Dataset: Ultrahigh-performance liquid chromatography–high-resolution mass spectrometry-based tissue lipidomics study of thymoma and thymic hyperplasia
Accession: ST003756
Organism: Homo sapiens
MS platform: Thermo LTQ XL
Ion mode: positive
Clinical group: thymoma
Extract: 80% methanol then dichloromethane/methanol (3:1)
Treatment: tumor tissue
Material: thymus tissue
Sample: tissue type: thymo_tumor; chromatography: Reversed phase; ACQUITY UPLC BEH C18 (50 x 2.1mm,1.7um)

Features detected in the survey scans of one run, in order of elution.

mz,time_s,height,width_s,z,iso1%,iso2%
761.473,502,3.5e4,10,-,-,-
800.385,502,3.4e4,13,-,-,-
818.568,502,2.3e4,18,-,-,-
811.767,502,2.1e4,7,-,-,-
810.854,502,1.8e4,4,-,-,-
196.371,502,1.7e4,15,-,-,-
202.653,503,6.3e4,17,-,-,-
706.575,503,4.1e4,13,-,-,-
202.903,503,3.2e4,15,-,-,-
811.716,503,3.2e4,8,-,-,-
810.269,503,2.3e4,8,2,128,-
848.557,503,2.3e4,23,-,-,-
813.289,503,1.9e4,11,-,-,-
809.600,503,1.7e4,10,-,-,-
524.849,503,1.4e4,6,-,-,-
757.623,504,4.7e4,14,-,-,-
811.545,504,4.7e4,13,-,-,-
810.400,504,2.9e4,10,3,103,-
810.372,504,2.8e4,4,3,197,-
294.577,504,1.6e4,18,-,-,-
810.529,505,9.7e4,14,-,-,-
810.692,505,6.1e4,11,1,51,-
762.615,505,5.8e4,21,-,-,-
810.493,505,5.7e4,17,1,35,-
634.540,505,5.7e4,24,-,-,-
811.659,505,5.4e4,9,-,-,-
200.097,505,5.1e4,10,-,-,-
832.580,505,4.1e4,18,1,60,-
810.441,505,2.9e4,5,-,-,-
810.352,505,2.4e4,5,-,-,-
810.793,505,2.2e4,9,-,-,-
906.591,505,1.4e4,14,-,-,-
114.066,505,1.3e4,28,-,-,-
190.862,505,1.2e4,6,-,-,-
783.637,506,8.0e4,13,1,59,17
966.228,506,2.6e4,8,-,-,-
761.680,506,1.9e4,20,-,-,-
760.252,507,2.1e4,7,-,-,-
880.589,507,1.6e4,21,-,-,-
889.649,507,1.4e4,10,-,-,-
810.679,508,8.1e4,15,-,-,-
810.712,508,3.5e4,9,-,-,-
758.628,508,3.2e4,10,-,-,-
762.536,508,1.6e4,6,-,-,-
539.522,508,8.0e4,19,1,19,-
761.521,508,5.7e4,6,-,-,-
786.692,508,3.7e4,10,-,-,-
705.592,508,2.3e4,22,-,-,-
733.560,508,1.9e4,20,-,-,-
786.772,508,1.8e4,9,-,-,-
747.573,508,1.5e4,10,-,-,-
795.572,509,9.8e4,13,-,-,-
787.712,509,1.9e4,9,-,-,-
787.527,510,2.1e4,13,-,-,-
787.719,510,1.6e4,7,-,-,-
200.102,510,1.3e4,5,-,-,-
786.564,511,1.3e5,17,-,-,-
735.535,511,3.6e4,10,-,-,-
520.507,511,2.0e4,13,-,-,-
786.796,511,1.4e4,8,-,-,-
720.556,511,1.3e4,14,-,-,-
734.489,512,2.3e4,6,-,-,-
786.421,512,1.8e4,7,3,100,-
761.759,512,1.6e4,23,-,-,-
241.563,512,1.5e4,4,-,-,-
760.644,513,8.8e4,11,-,-,-
809.652,513,5.7e4,14,-,-,-
734.626,513,5.4e4,14,1,43,-
794.623,513,4.3e4,9,-,-,-
786.497,513,3.8e4,14,1,43,-
734.472,513,3.1e4,13,-,-,-
274.274,513,1.9e4,16,-,-,-
808.620,513,1.8e4,15,-,-,-
837.545,513,1.7e4,60,-,-,-
735.598,514,8.4e4,11,-,-,-
813.638,514,5.7e4,8,-,-,-
872.650,514,2.3e4,14,-,-,-
734.699,514,2.2e4,9,-,-,-
734.686,514,2.0e4,14,-,-,-
930.606,514,1.8e4,19,-,-,-
846.635,514,1.8e4,10,-,-,-
734.415,514,1.7e4,5,-,-,-
743.579,514,1.6e4,24,-,-,-
772.524,514,1.3e4,10,-,-,-
906.606,515,8.9e4,17,-,-,-
734.634,515,5.4e4,12,1,44,-
734.508,515,5.2e4,8,1,50,-
760.670,515,5.1e4,11,-,-,-
818.603,515,4.7e4,11,1,52,-
734.672,515,2.9e4,18,-,-,-
756.553,515,2.7e4,18,-,-,-
802.574,515,1.9e4,15,-,-,-
734.713,515,1.8e4,8,-,-,-
183.896,515,1.5e4,21,-,-,-
719.579,515,1.4e4,19,-,-,-
524.647,515,1.3e4,10,-,-,-
763.612,515,2.7e4,6,-,-,-
170.066,515,1.9e4,9,-,-,-
761.398,515,1.5e4,9,-,-,-
760.538,516,9.2e4,13,-,-,-
734.614,516,8.4e4,11,1,32,-
200.093,516,5.5e4,4,-,-,-
734.525,516,5.1e4,11,-,-,-
735.540,516,4.4e4,9,-,-,-
760.490,516,3.7e4,24,-,-,-
429.445,516,3.2e4,11,-,-,-
800.371,516,2.7e4,8,-,-,-
864.636,516,2.4e4,11,-,-,-
738.582,516,2.4e4,24,-,-,-
740.523,516,1.9e4,43,-,-,-
778.564,516,1.9e4,12,-,-,-
773.589,516,1.6e4,19,-,-,-
753.549,516,1.4e4,7,-,-,-
761.425,516,1.4e4,11,-,-,-
797.591,516,1.3e4,16,-,-,-
788.542,517,8.6e4,62,1,47,11
734.517,517,5.5e4,12,1,36,-
812.577,517,4.7e4,23,-,-,-
761.652,517,4.2e4,20,-,-,-
734.494,517,2.9e4,12,-,-,-
735.517,517,2.5e4,16,-,-,-
762.538,517,1.9e4,11,-,-,-
734.604,518,1.3e5,13,1,41,-
734.665,518,2.9e4,14,-,-,-
761.504,518,2.8e4,19,-,-,-
760.362,518,2.0e4,18,-,-,-
758.606,518,1.6e4,7,-,-,-
169.021,518,1.4e4,15,-,-,-
757.555,518,1.3e4,9,-,-,-
863.634,519,8.3e4,20,-,-,-
761.636,519,7.0e4,20,-,-,-
812.644,519,5.4e4,29,-,-,-
907.609,519,4.6e4,18,1,43,-
760.710,519,4.4e4,14,-,-,-
812.664,519,2.8e4,6,-,-,-
788.577,519,2.3e4,17,-,-,-
812.682,519,1.5e4,9,-,-,-
122.125,519,1.2e4,9,-,-,-
200.095,520,4.9e4,11,-,-,-
812.559,520,4.2e4,12,-,-,-
760.897,520,2.0e4,10,-,-,-
761.446,520,1.5e4,8,-,-,-
761.643,521,4.8e4,22,-,-,-
203.156,521,1.4e4,10,-,-,-
760.689,522,5.7e4,23,-,-,-
786.487,522,4.5e4,19,1,66,-
836.638,522,3.5e4,24,-,-,-
820.583,522,2.4e4,14,-,-,-
786.710,522,6.3e4,10,1,47,-
760.449,522,3.6e4,11,-,-,-
810.489,522,2.0e4,18,-,-,-
812.692,522,2.0e4,7,-,-,-
790.610,523,8.7e4,16,-,-,-
786.733,523,6.5e4,8,1,44,-
786.499,523,6.5e4,14,1,36,-
786.753,523,5.1e4,20,-,-,-
786.456,523,4.8e4,13,1,44,-
760.474,523,4.0e4,16,-,-,-
787.501,523,3.0e4,4,-,-,-
786.399,523,2.8e4,14,-,-,-
760.435,523,2.4e4,10,-,-,-
870.550,523,1.5e4,13,-,-,-
315.513,523,1.4e4,18,-,-,-
786.673,524,1.2e5,23,1,36,17
200.100,524,5.2e4,8,-,-,-
786.479,524,5.0e4,17,-,-,-
786.442,524,3.6e4,17,-,-,-
429.450,524,2.6e4,3,-,-,-
800.388,524,2.5e4,6,-,-,-
810.514,524,2.2e4,23,-,-,-
787.431,524,1.8e4,6,-,-,-
198.147,524,1.8e4,52,-,-,-
762.527,524,1.7e4,9,-,-,-
821.586,524,1.7e4,11,-,-,-
787.849,524,1.6e4,7,-,-,-
902.567,524,1.6e4,6,-,-,-
196.653,525,6.8e4,24,2,16,-
728.551,525,3.4e4,17,-,-,-
787.713,525,3.0e4,10,-,-,-
786.352,525,2.1e4,14,2,119,-
193.488,525,1.4e4,10,-,-,-
787.651,526,9.0e4,15,-,-,-
760.652,526,7.3e4,20,-,-,-
787.670,526,6.4e4,9,1,25,-
810.552,526,5.4e4,6,1,54,-
196.903,526,3.3e4,19,-,-,-
429.457,526,3.1e4,5,-,-,-
734.629,526,2.8e4,6,-,-,-
787.718,526,2.4e4,12,-,-,-
193.360,526,2.2e4,19,-,-,-
196.778,526,2.0e4,14,-,-,-
811.674,526,2.0e4,18,-,-,-
785.089,526,1.7e4,8,-,-,-
786.235,526,1.6e4,10,-,-,-
241.571,526,1.4e4,6,-,-,-
810.563,527,1.2e5,10,1,50,25
810.644,527,1.0e5,17,1,56,-
786.822,527,3.2e4,13,-,-,-
811.663,527,2.4e4,8,1,77,-
692.522,527,2.4e4,12,-,-,-
